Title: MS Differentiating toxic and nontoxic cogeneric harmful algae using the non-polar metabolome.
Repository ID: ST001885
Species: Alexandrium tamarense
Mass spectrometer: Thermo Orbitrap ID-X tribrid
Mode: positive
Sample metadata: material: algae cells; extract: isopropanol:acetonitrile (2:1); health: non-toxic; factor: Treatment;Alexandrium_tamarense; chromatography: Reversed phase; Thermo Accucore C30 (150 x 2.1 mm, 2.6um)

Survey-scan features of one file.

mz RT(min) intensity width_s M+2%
988.724 5.72 2.1e6 5 24
778.667 5.72 2.0e6 5 11
1072.817 5.72 1.5e6 5 35
1016.755 5.72 1.3e6 4 27
1417.123 5.72 5.2e5 3 73
755.591 5.73 2.9e6 4 12
660.556 5.73 2.6e6 5 14
1420.050 5.73 1.0e6 4 53
665.512 5.73 6.9e5 4 -
936.622 5.74 2.2e6 4 19
820.714 5.74 1.4e6 4 17
950.637 5.74 1.1e6 5 22
993.679 5.74 5.7e5 5 29
871.498 5.74 4.8e5 6 -
963.531 5.74 4.3e5 4 -
834.730 5.75 8.8e5 4 17
800.604 5.75 8.1e5 2 -
814.619 5.75 5.8e5 2 -
766.577 5.76 1.8e6 6 16
1878.089 5.76 8.9e5 4 -
1043.670 5.76 3.6e5 4 -
938.541 5.77 2.6e6 4 -
961.530 5.77 2.5e6 6 -
1029.654 5.77 4.3e5 6 -
794.609 5.78 3.8e5 8 -
1029.518 5.78 3.4e5 6 -
1122.833 5.81 3.3e6 5 35
1066.770 5.81 2.7e6 5 31
1043.695 5.81 1.1e6 4 30
1065.750 5.81 3.5e5 4 -
566.551 5.82 2.7e6 4 8
588.533 5.82 9.9e5 4 7
653.656 5.82 3.7e5 5 -
548.540 5.83 7.5e5 4 -
806.591 5.83 5.3e5 6 12
758.222 5.85 3.0e6 4 35
984.606 5.86 7.5e5 4 23
1028.659 5.86 6.5e5 4 -
568.530 5.86 3.7e5 4 -
1208.003 5.87 5.4e5 4 32
594.630 5.87 4.5e5 6 11
1061.644 5.87 4.1e5 5 24
1075.659 5.87 3.9e5 5 27
1042.674 5.87 3.5e5 3 -
615.496 5.88 2.1e6 4 8
974.539 5.88 1.1e6 4 20
507.525 5.88 6.2e5 5 -
648.713 5.91 3.7e5 8 -
762.603 5.96 3.7e5 4 16
413.266 5.97 9.9e5 22 -
416.373 5.97 4.6e5 24 -
916.724 5.98 9.2e5 4 20
888.693 5.98 9.0e5 6 18
958.771 5.99 2.0e6 4 21
972.786 5.99 1.3e6 4 21
893.648 5.99 5.9e5 4 16
1052.705 6.03 9.8e5 4 23
917.579 6.03 6.1e5 5 19
973.566 6.04 3.1e6 5 17
951.584 6.04 2.9e6 5 21
891.527 6.04 1.7e6 4 17
1038.689 6.04 1.4e6 4 29
950.577 6.04 4.1e5 6 -
1084.839 6.06 6.4e5 4 27
982.771 6.07 3.9e5 6 18
393.298 6.07 3.3e5 22 -
938.708 6.08 1.9e6 6 19
1022.802 6.09 2.4e6 6 27
966.739 6.09 1.6e6 6 23
943.663 6.09 1.0e6 5 22
1166.754 6.09 3.4e5 5 25
590.548 6.13 1.9e6 4 9
655.671 6.13 7.1e5 4 11
669.687 6.13 5.1e5 5 -
683.570 6.13 3.6e5 4 -
613.624 6.13 3.3e5 4 -
748.693 6.13 3.3e5 4 -
1034.802 6.14 3.6e5 4 -
991.565 6.15 4.2e5 2 -
687.604 6.16 1.6e6 4 11
774.709 6.16 7.9e5 5 16
709.586 6.16 7.5e5 4 12
732.662 6.16 5.9e5 4 -
661.588 6.16 5.0e5 6 -
1475.082 6.16 4.3e5 4 61
788.724 6.16 3.9e5 5 19
653.675 6.17 5.6e5 7 -
766.577 6.17 3.5e5 6 -
667.691 6.18 7.0e5 6 -
820.607 6.18 5.3e5 6 -
610.625 6.18 5.2e5 5 -
565.567 6.19 3.1e6 5 9
1934.151 6.19 3.0e6 4 -
891.527 6.19 2.7e6 4 18
1057.549 6.19 4.1e5 7 31
1956.133 6.19 4.1e5 3 -
1039.692 6.19 3.9e5 5 -
907.522 6.20 3.3e6 4 19
652.672 6.20 1.2e6 6 -
1057.686 6.20 1.0e6 6 19
